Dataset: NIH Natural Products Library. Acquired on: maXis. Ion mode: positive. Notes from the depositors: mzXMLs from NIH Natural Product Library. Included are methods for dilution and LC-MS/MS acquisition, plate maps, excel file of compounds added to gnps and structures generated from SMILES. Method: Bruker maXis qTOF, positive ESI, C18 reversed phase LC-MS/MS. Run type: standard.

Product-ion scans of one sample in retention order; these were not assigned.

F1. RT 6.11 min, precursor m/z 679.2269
111.045 79
149.014 34
172.884 60
211.126 31
243.942 48
291.169 97
307.021 41
311.863 45
357.150 64
360.890 64
365.118 41
371.157 64
372.156 38
372.886 62
378.038 53
395.961 79
408.193 67
426.369 52
447.278 60
455.320 52
481.149 57
497.127 31
514.281 65
532.181 93
537.511 41
540.672 76
555.104 67
569.546 88
573.133 52
577.080 55
579.109 45
591.110 81
635.402 100
661.292 78
676.420 79
677.445 55

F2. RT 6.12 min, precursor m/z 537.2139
94.950 73
138.858 71
149.022 73
153.102 58
168.023 100
192.239 82
200.824 55
216.088 67
217.052 69
221.153 51
234.992 64
321.825 45
322.054 56
328.854 49
349.019 62
353.794 93
365.156 44
369.191 58
369.230 84
371.159 65
385.173 89
387.135 56
401.175 71
419.212 100
422.183 60
423.182 55
425.212 49
457.174 64
477.224 56
477.255 64
483.948 53
507.409 65
514.476 82
535.493 73
535.567 71
535.696 47

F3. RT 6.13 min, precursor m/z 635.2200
120.083 65
167.095 32
182.891 58
202.919 51
205.933 100
226.255 79
227.205 47
233.740 9
256.783 75
311.206 49
325.316 37
357.153 74
358.155 65
359.145 72
366.146 74
371.159 60
372.183 61
374.179 19
419.176 68
437.163 67
445.114 51
464.128 68
467.130 49
483.191 74
503.927 53
505.120 72
530.054 21
537.383 58
577.334 75
582.914 16
590.091 79
628.020 23

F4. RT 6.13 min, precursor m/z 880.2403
169.831 7
173.025 8
183.063 7
204.889 6
244.107 8
258.201 9
303.242 8
311.688 13
332.716 7
342.093 8
361.185 8
365.134 100
365.232 8
366.139 22
367.125 14
368.763 6
373.125 9
382.156 6
387.133 7
404.066 12
406.671 6
420.101 7
420.134 11
426.768 6
504.794 8
537.390 29
538.413 9
539.156 9
539.207 7
539.413 8
604.082 7
678.016 7
690.071 7
748.960 7
811.274 8
819.942 9

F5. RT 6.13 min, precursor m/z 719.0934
107.965 25
133.094 40
150.952 23
163.075 38
243.942 35
244.073 25
273.998 4
302.986 8
312.036 4
315.183 38
324.885 29
344.752 37
357.138 22
357.202 28
371.168 100
372.157 27
373.025 12
373.983 32
374.102 8
378.976 21
384.724 22
390.158 21
400.848 27
420.183 34
421.187 25
427.237 21
537.383 32
538.375 23
538.417 38
546.813 10
569.105 26
665.440 28
697.315 33
705.306 23

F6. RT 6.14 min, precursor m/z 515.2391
105.003 56
106.002 33
106.998 40
108.960 34
115.022 75
126.904 37
133.041 40
143.016 100
144.016 29
145.011 40
161.031 33
187.781 36
226.944 19
229.045 30
253.227 25
259.130 32
262.095 24
278.929 17
314.174 7
315.162 32
339.324 8
351.138 24
371.171 24
372.167 46
407.266 7
414.321 33
418.243 27
418.744 13
428.147 17
428.189 42
434.127 20
474.581 29
513.304 29

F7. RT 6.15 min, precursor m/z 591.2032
176.977 71
208.095 76
216.909 75
238.923 92
239.931 59
252.148 90
268.263 67
327.218 57
329.201 84
332.230 80
371.175 41
372.162 69
374.160 47
375.127 47
385.181 65
402.173 71
431.271 80
438.101 76
442.821 61
453.743 45
499.220 51
537.374 69
553.962 100

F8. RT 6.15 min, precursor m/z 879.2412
101.039 9
132.984 10
147.138 8
243.097 8
269.892 8
291.241 8
292.897 9
321.965 8
355.290 8
365.134 100
366.139 44
368.137 8
371.165 11
371.202 7
381.301 8
385.181 13
387.113 12
425.146 10
439.161 9
449.669 9
452.895 12
485.144 9
537.383 34
537.407 30
537.609 7
567.108 9
582.319 7
624.793 8
645.047 7
682.954 10
714.140 11
742.976 8
748.362 8
752.358 10
765.241 8
871.260 8

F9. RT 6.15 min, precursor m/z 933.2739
156.990 18
195.100 11
203.044 23
300.922 14
307.001 14
308.153 13
330.115 12
332.865 11
362.912 12
371.165 17
410.013 16
419.181 100
419.959 14
420.182 26
421.191 11
421.234 24
422.185 13
422.262 11
426.148 13
443.130 16
520.376 13
537.392 20
538.391 14
561.025 15
637.101 17
643.037 12
647.739 12
684.005 14
728.948 13
769.266 12
793.292 11
809.371 15
830.915 15
863.137 12
866.415 13
931.599 12

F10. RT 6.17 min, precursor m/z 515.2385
105.000 31
115.022 30
121.080 57
143.017 100
144.018 34
145.011 28
161.029 50
171.044 38
171.062 16
189.038 23
211.060 42
225.056 55
236.980 32
240.884 31
259.114 33
268.175 34
280.000 34
283.333 20
311.122 33
331.168 51
347.025 33
371.165 86
371.727 10
378.368 5
386.229 40
395.115 34
398.326 30
475.205 40
493.182 47

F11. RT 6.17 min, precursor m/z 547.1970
141.020 83
212.154 98
247.253 12
298.348 60
325.797 45
341.166 100
407.113 17
407.964 69
420.187 60
444.216 26
476.181 100
478.308 76
483.698 45
492.099 71
517.773 83
544.345 76
545.381 67

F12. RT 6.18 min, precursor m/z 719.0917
131.889 19
232.094 20
233.068 9
279.986 9
282.078 7
286.134 15
343.206 14
358.139 8
371.166 100
372.176 13
373.156 25
378.674 7
402.967 18
405.143 16
434.815 23
480.875 18
498.926 21
501.892 15
512.789 14
521.020 18
536.691 5
537.408 16
541.011 13
565.124 12
595.159 10
603.417 7
605.017 11
605.424 24
607.104 12
621.493 18
624.126 21
660.464 15
697.773 7

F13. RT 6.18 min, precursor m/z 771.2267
95.894 100
129.985 64
158.074 86
158.956 47
201.072 84
228.130 72
240.939 76
243.116 55
260.027 45
305.242 57
334.887 55
347.162 62
365.130 74
372.161 52
378.899 60
385.232 66
388.332 57
397.123 60
405.937 47
407.177 64
408.978 47
430.245 62
438.834 60
508.279 76
538.383 62
573.391 45
641.025 48
654.081 45
667.737 48
685.357 64
685.376 45
686.364 55
699.383 50
705.343 72
747.463 53
761.797 55

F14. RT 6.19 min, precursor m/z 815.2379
148.959 50
156.983 76
191.060 47
216.911 34
243.122 59
315.176 59
371.163 100
396.901 43
399.160 65
419.229 47
433.327 47
451.261 76
524.287 59
529.742 29
537.400 49
538.191 37
538.362 47
538.406 62
539.392 47
542.697 37
574.154 71
582.472 43
596.334 38
626.270 81
660.101 31
682.495 40
686.265 46
722.974 54
727.106 59
727.380 32
729.389 35
733.328 41
747.327 34
749.358 34
769.712 71
783.952 34

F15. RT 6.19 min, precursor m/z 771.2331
110.035 61
165.013 48
170.116 51
226.941 50
243.119 62
246.114 67
261.126 64
286.997 51
354.956 67
357.153 45
370.979 48
371.164 55
375.200 65
404.811 61
413.280 50
444.375 48
449.395 71
450.399 47
455.253 53
456.152 68
459.317 56
461.949 45
463.228 53
499.215 48
507.265 48
511.164 56
537.391 100
538.260 47
562.019 50
603.231 55
685.359 95
686.372 45
687.392 53
704.334 58
719.505 58
767.979 62

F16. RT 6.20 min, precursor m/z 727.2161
126.062 56
138.938 89
155.061 82
245.128 55
288.928 52
296.758 65
317.906 56
320.167 67
351.063 48
371.163 80
372.170 100
387.137 55
389.160 62
399.180 52
400.824 65
451.118 62
463.267 59
464.244 48
480.251 67
548.028 52
566.534 71
604.665 47
618.089 68
621.568 82
625.324 55
636.984 48
642.344 59
655.349 55
655.502 50
670.038 56
691.468 59
694.337 53
696.832 73
700.646 47
708.899 58
723.424 59

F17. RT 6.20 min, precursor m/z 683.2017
111.044 72
174.085 62
186.086 61
214.141 47
235.118 51
244.119 51
259.123 75
271.155 56
290.087 50
302.262 44
355.155 50
357.138 49
371.162 100
372.149 40
383.001 43
383.153 44
385.290 44
435.210 97
491.353 38
492.691 44
498.113 46
521.306 43
537.396 50
538.400 51
571.420 39
577.195 36
578.018 44
587.985 44
597.355 47
629.967 38
636.126 51
675.706 36
679.453 36
680.396 62
680.490 51
681.446 43

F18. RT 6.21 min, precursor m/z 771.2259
192.225 57
199.096 67
242.081 43
243.113 51
255.086 44
287.145 44
336.152 44
338.961 41
347.200 69
371.166 100
371.195 71
373.144 43
376.053 55
391.200 47
399.180 39
419.172 41
420.232 41
424.297 47
463.276 46
497.101 38
537.400 61
538.384 48
555.194 46
615.588 49
631.196 45
652.113 46
683.427 43
685.358 47
692.515 38
699.372 41
745.054 53
753.324 40
761.386 38
762.892 47
767.009 39
769.435 40

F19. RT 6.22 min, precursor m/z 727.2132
106.963 46
168.945 46
227.148 43
238.103 63
244.132 72
270.969 58
287.152 52
302.972 58
303.146 58
311.147 62
325.014 54
331.183 38
345.196 43
371.168 74
391.185 46
399.175 70
419.185 48
473.428 38
479.240 42
492.824 43
499.109 49
507.275 39
537.406 48
562.100 39
578.909 43
609.421 43
611.344 39
641.343 94
641.384 84
641.428 60
642.362 100
644.143 70
650.132 44
652.768 41
659.401 46
702.307 47

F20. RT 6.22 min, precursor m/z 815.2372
158.964 25
162.050 21
175.037 23
186.915 24
244.910 16
265.970 26
273.165 27
297.245 30
301.136 18
303.191 30
303.229 28
305.159 22
306.903 36
345.100 22
371.160 21
374.129 16
399.248 19
426.144 18
511.231 23
523.763 16
537.033 22
537.231 21
537.396 100
538.397 81
539.367 24
539.405 40
540.942 28
541.145 17
542.540 15
545.250 16
545.748 16
546.162 18
564.462 28
676.938 18
706.337 25
721.942 23

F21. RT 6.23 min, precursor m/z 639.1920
127.034 45
137.003 60
140.958 37
141.053 51
171.062 51
189.112 68
199.095 44
220.937 41
244.126 54
271.103 45
283.263 40
308.803 37
332.100 53
335.135 77
365.149 36
371.167 100
375.197 56
377.215 60
383.164 42
386.350 44
389.184 44
399.177 44
413.810 50
420.795 36
447.246 35
448.353 61
498.184 33
500.916 53
537.388 86
567.293 40
567.852 55
591.930 36
606.364 40
636.445 74
637.221 37
637.374 59

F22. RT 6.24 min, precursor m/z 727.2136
137.061 40
148.083 36
155.073 43
169.085 40
184.112 52
185.072 37
185.104 44
186.084 45
199.096 38
213.112 41
215.101 39
238.963 45
243.951 48
251.040 32
287.152 32
301.170 40
307.165 39
320.139 34
387.121 32
399.180 47
400.175 32
419.235 40
435.218 40
463.251 37
479.246 72
481.272 34
594.445 36
609.932 49
615.746 40
641.338 100
642.343 36
654.748 52
655.375 38
659.983 38
676.959 38
725.695 33

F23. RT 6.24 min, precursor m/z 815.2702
301.141 5
537.393 100
538.397 44
539.390 14

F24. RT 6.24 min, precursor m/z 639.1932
98.925 46
156.838 49
158.024 53
170.090 67
171.052 74
171.070 69
173.078 56
183.092 54
186.082 91
192.049 50
199.090 47
200.098 55
215.086 61
216.092 91
218.082 49
225.137 53
232.091 51
246.064 55
287.145 100
301.163 53
302.138 49
315.178 54
329.219 54
331.172 59
370.998 49
371.163 50
375.208 55
403.195 53
406.828 49
432.126 65
451.274 50
464.077 49
468.293 70
519.109 55
554.320 51
595.547 54

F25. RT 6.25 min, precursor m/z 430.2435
109.095 8
167.000 12
168.190 11
222.116 9
237.105 9
239.037 8
241.149 12
253.034 11
254.978 12
256.162 7
268.067 8
277.027 8
284.870 6
308.138 11
309.058 6
310.975 4
311.038 5
311.228 11
311.291 100
312.296 19
321.133 9
322.207 11
324.329 5
343.125 13
355.072 8
368.782 13
371.167 8
372.165 7
387.215 14
404.274 9

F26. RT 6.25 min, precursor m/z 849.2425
133.965 27
226.938 20
252.161 32
255.850 30
300.131 19
301.146 30
335.133 47
338.177 19
342.922 19
347.207 27
348.027 22
371.149 31
383.215 22
397.111 32
403.870 29
409.981 32
429.136 19
433.070 30
465.253 32
483.195 25
489.088 31
493.898 22
527.884 28
537.394 100
538.388 72
540.391 27
622.997 20
654.896 20
741.966 23
779.500 23
781.547 24
788.003 27
803.758 20
808.015 38
836.742 20
845.319 23

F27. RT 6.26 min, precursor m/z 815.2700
537.392 100
538.394 40
539.394 11

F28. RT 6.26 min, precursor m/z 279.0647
121.028 18
149.024 100
150.027 13

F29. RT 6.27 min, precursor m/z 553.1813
96.130 12
112.048 17
127.041 17
139.077 17
156.071 12
156.948 10
165.171 12
199.093 9
215.086 14
215.109 13
221.950 9
230.112 10
258.147 11
271.152 14
275.215 12
278.111 9
279.128 13
279.164 17
283.256 13
302.131 9
346.406 12
389.081 13
398.080 9
409.195 13
447.056 12
453.157 16
465.242 13
503.230 10
520.230 10
537.650 9
548.210 9
550.645 11
550.888 9
551.159 17
551.271 9
551.352 100

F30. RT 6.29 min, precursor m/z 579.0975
107.938 4
135.002 6
142.190 5
158.172 5
168.937 6
171.005 5
171.041 4
220.931 5
226.950 6
231.894 5
240.959 7
240.982 7
245.072 4
246.101 5
251.150 4
252.075 6
253.297 7
279.158 6
298.241 5
301.143 100
302.149 10
303.144 11
303.686 4
319.149 6
321.151 5
360.153 7
371.152 6
372.168 6
409.155 5
410.158 7
411.152 5
417.153 6
444.216 7
576.388 6
576.899 5
577.341 5

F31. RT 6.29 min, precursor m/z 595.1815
112.046 29
125.061 30
126.062 30
126.854 37
139.071 37
142.073 32
155.065 62
156.083 39
186.075 31
199.087 32
214.131 38
215.087 34
218.079 40
227.127 39
238.858 36
249.214 42
257.128 30
259.117 96
261.097 39
261.123 37
268.168 39
271.159 33
274.156 31
287.148 31
301.137 31
315.181 33
331.166 53
348.164 39
354.322 34
371.163 50
378.182 42
501.151 45
509.264 100
535.157 31
537.404 41
543.597 33

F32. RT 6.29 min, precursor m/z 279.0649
107.039 5
121.030 16
124.072 4
137.877 4
149.024 100
150.027 14
150.064 5
216.982 4

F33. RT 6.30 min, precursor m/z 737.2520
107.965 90
123.944 75
158.963 100
159.959 73
301.011 55
307.192 71
322.389 75
327.934 78
336.043 27
341.254 69
369.665 92
370.872 61
371.165 75
373.152 67
375.181 78
379.325 82
382.977 61
387.129 59
431.233 33
439.138 57
441.125 100
443.205 96
511.132 53
526.536 43
537.392 77
564.840 90
566.170 45
573.801 31
599.356 67
605.222 59
613.047 47
669.430 45
679.429 77
686.426 80
688.618 37
691.284 67

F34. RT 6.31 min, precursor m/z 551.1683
101.003 31
109.097 31
111.039 30
117.899 39
155.088 34
156.076 38
188.062 39
198.083 42
199.090 50
202.078 34
214.118 31
216.100 32
218.074 28
239.006 30
244.042 29
259.082 29
259.107 33
271.155 28
277.896 29
287.141 84
288.134 34
303.132 42
330.129 29
332.172 42
353.342 34
370.205 29
371.186 39
425.228 34
425.704 28
426.226 39
438.859 30
442.799 39
465.240 100
477.298 34
480.238 37
509.981 31

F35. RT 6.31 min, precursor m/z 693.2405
128.948 66
131.019 61
210.265 93
220.922 69
301.139 46
311.200 41
327.844 49
371.150 56
373.967 57
414.300 51
436.157 64
441.347 57
466.137 48
504.289 49
504.463 56
509.240 100
515.325 57
519.137 48
532.765 52
533.984 39
537.386 48
539.397 67
549.488 77
555.574 57
578.664 70
599.157 46
602.860 39
629.228 36
636.603 70
682.823 46
683.905 52
686.296 56
691.143 36
691.395 46

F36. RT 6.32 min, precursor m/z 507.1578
105.039 40
129.983 31
150.960 35
155.071 100
156.076 38
171.060 78
176.068 36
183.103 40
185.077 42
188.070 35
197.057 29
228.798 42
230.109 35
243.121 42
253.113 42
255.032 32
275.942 35
284.695 40
289.954 35
308.978 43
371.152 52
373.198 31
381.190 31
382.189 58
382.942 49
386.808 31
413.066 43
420.122 35
421.220 58
421.481 44
422.217 57
435.131 38
442.134 37
501.776 43
503.377 35
505.330 83

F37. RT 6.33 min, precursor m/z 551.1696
112.048 34
142.060 31
155.068 35
157.080 46
170.085 34
171.065 56
186.086 71
187.075 41
188.067 35
199.092 38
200.108 31
215.086 57
227.121 32
233.093 38
271.142 39
273.188 46
287.144 68
289.138 35
291.159 32
303.142 57
313.109 40
313.176 32
331.163 31
367.057 38
425.218 71
432.337 31
434.915 33
465.250 100
465.313 35
466.248 91
467.244 35
493.288 38
493.960 35
522.543 31
528.763 35
536.401 42

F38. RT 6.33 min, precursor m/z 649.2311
107.084 94
133.087 62
134.085 70
147.111 74
175.954 84
195.009 60
217.971 56
226.935 54
250.186 84
264.304 64
334.414 50
335.120 66
342.384 60
366.927 100
368.022 88
371.161 94
404.207 68
424.859 60
449.087 70
453.781 76
472.765 56
476.911 92
481.276 70
503.360 92
533.106 90
565.091 94
578.296 50
593.747 74
605.345 62
637.035 52
637.874 90
638.528 58
643.516 64
647.444 72
647.622 48

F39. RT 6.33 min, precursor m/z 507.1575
111.046 46
112.046 57
127.034 70
141.058 44
142.062 46
155.067 47
171.075 62
178.990 37
188.062 42
199.096 48
203.047 42
215.092 34
225.788 34
227.088 39
229.078 37
232.100 53
244.121 38
259.115 46
260.105 39
262.150 40
290.117 35
301.139 42
325.140 37
329.381 41
371.160 61
373.167 35
381.176 38
398.112 40
400.227 49
419.176 37
421.222 100
422.217 74
424.133 36
427.085 38
447.502 46
505.334 63

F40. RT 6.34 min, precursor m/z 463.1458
111.046 44
126.102 37
127.034 100
133.078 61
156.076 43
170.054 47
171.057 56
172.931 16
180.939 31
188.062 39
199.099 50
208.032 34
215.086 44
216.897 50
217.052 26
233.099 6
264.145 32
272.974 42
337.164 34
338.155 39
365.126 45
365.320 48
377.103 59
377.198 67
383.149 35
400.398 34
401.227 45
418.251 51
419.094 10
419.176 56
420.317 43
447.671 31
